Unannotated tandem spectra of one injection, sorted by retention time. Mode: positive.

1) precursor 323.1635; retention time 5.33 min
323.160:100 321.163:15 321.123:12 305.247:13 289.078:10 287.155:26 274.125:30 269.134:30 268.145:30 264.142:9 257.110:20 256.977:12 254.096:23 245.875:14 237.073:18 219.131:36 212.087:15 203.132:27 189.111:28 185.131:26 185.099:19 181.008:20 177.820:7 167.082:21 161.053:19

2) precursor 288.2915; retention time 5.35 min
270.278:100 269.224:19 244.033:9 243.130:20 240.281:33 240.258:50 226.253:53 113.065:36 95.088:46

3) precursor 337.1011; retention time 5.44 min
337.105:100 335.215:11 317.175:7 317.017:8 296.151:6 278.153:5 217.113:7

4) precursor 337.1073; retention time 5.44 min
337.103:100 335.288:6 335.218:17 334.161:5 321.185:8 319.165:6 290.013:6 262.180:5 223.101:10 153.092:8

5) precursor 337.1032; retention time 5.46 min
337.100:100 335.198:13 335.178:9 331.922:8 319.221:8 319.107:10 299.052:8 296.152:19 295.303:11 291.193:7 276.958:20 241.028:11 233.073:11 221.145:11 215.050:15 165.119:12 155.002:10 125.061:11

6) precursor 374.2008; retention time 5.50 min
357.164:8 339.154:7 313.207:14 270.816:4 265.115:5 262.914:4 248.199:5 244.152:7 238.118:24 237.113:100 237.064:4 164.926:6 159.020:5 152.081:8 121.053:3 119.055:22 101.061:18

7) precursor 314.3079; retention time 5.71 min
298.291:16 297.292:5 296.298:100 296.252:10 277.209:7 273.023:10 267.300:7 266.277:10 259.160:10 256.117:9 248.895:12 245.066:3 219.998:14 131.089:15 118.000:8

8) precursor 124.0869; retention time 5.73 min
124.087:100 115.969:6

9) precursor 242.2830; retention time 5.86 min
225.183:30 225.120:12 194.983:48 127.973:100

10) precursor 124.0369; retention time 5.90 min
124.037:100 107.060:44

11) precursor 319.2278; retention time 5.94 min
277.174:56 221.156:100 164.993:72 123.081:82

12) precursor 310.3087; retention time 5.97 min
310.307:100 294.097:6 291.129:13 280.303:15 252.141:10 175.112:3 145.086:12 107.069:9

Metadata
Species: Homo sapiens
MS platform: maXis
Preparation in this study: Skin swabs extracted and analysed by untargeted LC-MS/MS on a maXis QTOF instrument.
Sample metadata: clinical group: healthy; material: skin swab
Dataset: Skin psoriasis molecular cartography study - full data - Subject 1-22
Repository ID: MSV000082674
